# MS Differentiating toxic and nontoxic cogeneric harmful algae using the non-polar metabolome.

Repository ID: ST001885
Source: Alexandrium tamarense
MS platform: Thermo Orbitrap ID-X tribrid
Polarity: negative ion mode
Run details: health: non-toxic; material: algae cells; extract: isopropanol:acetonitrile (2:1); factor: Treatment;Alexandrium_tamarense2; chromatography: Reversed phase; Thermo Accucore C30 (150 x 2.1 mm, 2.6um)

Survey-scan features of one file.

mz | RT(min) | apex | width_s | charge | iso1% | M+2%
972.715 | 5.14 | 1.3e5 | 8 | - | - | -
779.652 | 5.15 | 4.8e5 | 5 | 1 | 50 | 15
797.499 | 5.15 | 1.5e5 | 4 | 1 | 58 | -
299.099 | 5.16 | 3.2e5 | 45 | - | - | -
728.475 | 5.16 | 2.2e5 | 3 | - | - | -
391.001 | 5.16 | 1.3e5 | 28 | - | - | -
805.668 | 5.17 | 4.6e5 | 5 | 1 | 50 | 18
811.552 | 5.17 | 2.6e5 | 7 | 1 | 59 | -
774.465 | 5.17 | 2.4e5 | 5 | 1 | 53 | -
1067.627 | 5.17 | 2.1e5 | 6 | 1 | 93 | 41
855.559 | 5.18 | 2.3e5 | 4 | 1 | 47 | -
613.331 | 5.18 | 1.6e5 | 5 | 2 | 80 | -
653.480 | 5.19 | 6.2e5 | 4 | 1 | 37 | -
652.484 | 5.19 | 1.5e5 | 4 | - | - | -
1080.697 | 5.19 | 1.3e5 | 4 | 1 | 71 | -
487.020 | 5.19 | 1.2e5 | 28 | - | - | -
1227.670 | 5.20 | 5.5e5 | 4 | 1 | 71 | 35
753.555 | 5.20 | 2.0e5 | 3 | - | - | -
831.572 | 5.20 | 1.3e5 | 3 | - | - | -
627.464 | 5.21 | 5.4e5 | 5 | 1 | 38 | -
1012.566 | 5.21 | 1.7e5 | 6 | 1 | 79 | -
686.503 | 5.22 | 6.4e5 | 6 | 1 | 37 | 10
785.566 | 5.22 | 6.0e5 | 5 | 1 | 58 | 16
584.525 | 5.22 | 5.1e5 | 4 | 1 | 32 | -
844.571 | 5.22 | 1.6e5 | 3 | - | - | -
853.554 | 5.22 | 1.5e5 | 4 | 1 | 43 | -
695.503 | 5.22 | 1.3e5 | 4 | - | - | -
706.644 | 5.22 | 1.3e5 | 8 | - | - | -
719.656 | 5.23 | 4.0e5 | 19 | 1 | 59 | 20
993.647 | 5.23 | 3.0e5 | 14 | 1 | 62 | -
749.534 | 5.23 | 2.7e5 | 5 | 1 | 45 | -
537.490 | 5.23 | 2.6e5 | 18 | 1 | 47 | -
781.562 | 5.23 | 2.6e5 | 9 | 1 | 53 | -
577.520 | 5.23 | 2.3e5 | 12 | 1 | 47 | -
731.594 | 5.23 | 1.9e5 | 3 | 1 | 41 | -
640.487 | 5.23 | 1.8e5 | 9 | - | - | -
800.553 | 5.23 | 1.6e5 | 4 | - | - | -
571.497 | 5.23 | 1.5e5 | 4 | - | - | -
843.615 | 5.23 | 1.3e5 | 4 | - | - | -
993.704 | 5.23 | 1.2e5 | 8 | 1 | 76 | -
873.625 | 5.23 | 1.2e5 | 3 | 1 | 64 | -
1253.974 | 5.24 | 5.9e5 | 6 | 1 | 75 | 32
1066.655 | 5.24 | 5.1e5 | 4 | 1 | 73 | 28
845.630 | 5.24 | 2.6e5 | 5 | 1 | 54 | -
1093.476 | 5.24 | 2.6e5 | 5 | 1 | 67 | 99
795.615 | 5.24 | 1.8e5 | 4 | 1 | 54 | -
509.495 | 5.24 | 1.6e5 | 7 | 1 | 53 | 86
741.579 | 5.24 | 1.5e5 | 4 | - | - | -
649.513 | 5.24 | 1.3e5 | 2 | - | - | -
773.557 | 5.24 | 1.2e5 | 4 | 1 | 52 | -
1279.973 | 5.25 | 3.7e5 | 4 | 1 | 81 | 43
1225.981 | 5.25 | 2.5e5 | 4 | 1 | 90 | 55
828.585 | 5.25 | 2.3e5 | 3 | - | - | -
1022.587 | 5.25 | 1.9e5 | 4 | - | - | -
1252.977 | 5.25 | 1.5e5 | 4 | - | - | -
638.536 | 5.25 | 1.3e5 | 3 | - | - | -
819.615 | 5.25 | 1.3e5 | 4 | - | - | -
1824.460 | 5.25 | 1.2e5 | 3 | - | - | -
625.460 | 5.26 | 2.1e5 | 4 | - | - | -
622.541 | 5.26 | 2.0e5 | 3 | 1 | 43 | -
507.479 | 5.26 | 1.8e5 | 6 | - | - | -
523.511 | 5.26 | 1.8e5 | 5 | 1 | 51 | -
667.515 | 5.26 | 1.6e5 | 4 | - | - | -
653.500 | 5.26 | 1.5e5 | 4 | 1 | 54 | -
563.504 | 5.26 | 1.5e5 | 7 | - | - | -
1039.566 | 5.26 | 1.4e5 | 4 | 1 | 70 | -
855.636 | 5.27 | 3.0e5 | 4 | 1 | 68 | -
580.494 | 5.27 | 1.8e5 | 4 | - | - | -
858.548 | 5.27 | 1.6e5 | 5 | 1 | 65 | -
1023.518 | 5.28 | 1.9e5 | 3 | - | - | -
255.233 | 5.28 | 1.4e5 | 5 | - | - | -
1025.550 | 5.28 | 1.2e5 | 4 | 1 | 67 | -
747.484 | 5.28 | 5.9e5 | 6 | 1 | 46 | 12
736.535 | 5.28 | 4.9e5 | 6 | 1 | 41 | -
658.518 | 5.28 | 4.8e5 | 4 | 1 | 38 | 24
782.525 | 5.28 | 3.5e5 | 6 | 1 | 67 | -
983.539 | 5.28 | 3.0e5 | 6 | - | - | -
746.487 | 5.28 | 2.7e5 | 3 | - | - | -
1490.058 | 5.28 | 1.3e5 | 4 | - | - | -
1626.108 | 5.28 | 1.3e5 | 7 | 1 | 101 | 74
1686.084 | 5.28 | 1.3e5 | 3 | - | - | -
1577.079 | 5.29 | 6.8e5 | 4 | 1 | 107 | 66
1700.095 | 5.29 | 2.7e5 | 4 | 1 | 62 | 45
997.519 | 5.29 | 2.0e5 | 6 | 1 | 52 | -
945.203 | 5.29 | 1.4e5 | 3 | - | - | -
1041.509 | 5.29 | 1.3e5 | 4 | 1 | 79 | -
961.962 | 5.29 | 1.3e5 | 3 | - | - | -
951.514 | 5.30 | 3.6e5 | 6 | 1 | 64 | -
628.552 | 5.30 | 2.9e5 | 5 | 1 | 39 | -
1382.772 | 5.30 | 1.6e5 | 3 | 1 | 80 | -
1542.025 | 5.30 | 1.5e5 | 4 | 1 | 145 | -
1836.061 | 5.30 | 1.5e5 | 3 | 1 | 130 | -
943.501 | 5.31 | 5.5e5 | 5 | 1 | 62 | 70
1570.036 | 5.31 | 5.4e5 | 4 | 1 | 104 | 80
1067.507 | 5.31 | 3.0e5 | 3 | 1 | 79 | 40
173.435 | 5.31 | 2.5e5 | 7 | - | - | -
764.581 | 5.31 | 1.6e5 | 6 | - | - | -
1132.826 | 5.32 | 2.3e5 | 4 | 1 | 60 | -
704.515 | 5.32 | 1.7e5 | 4 | - | - | -
1070.670 | 5.32 | 1.4e5 | 6 | 1 | 48 | -
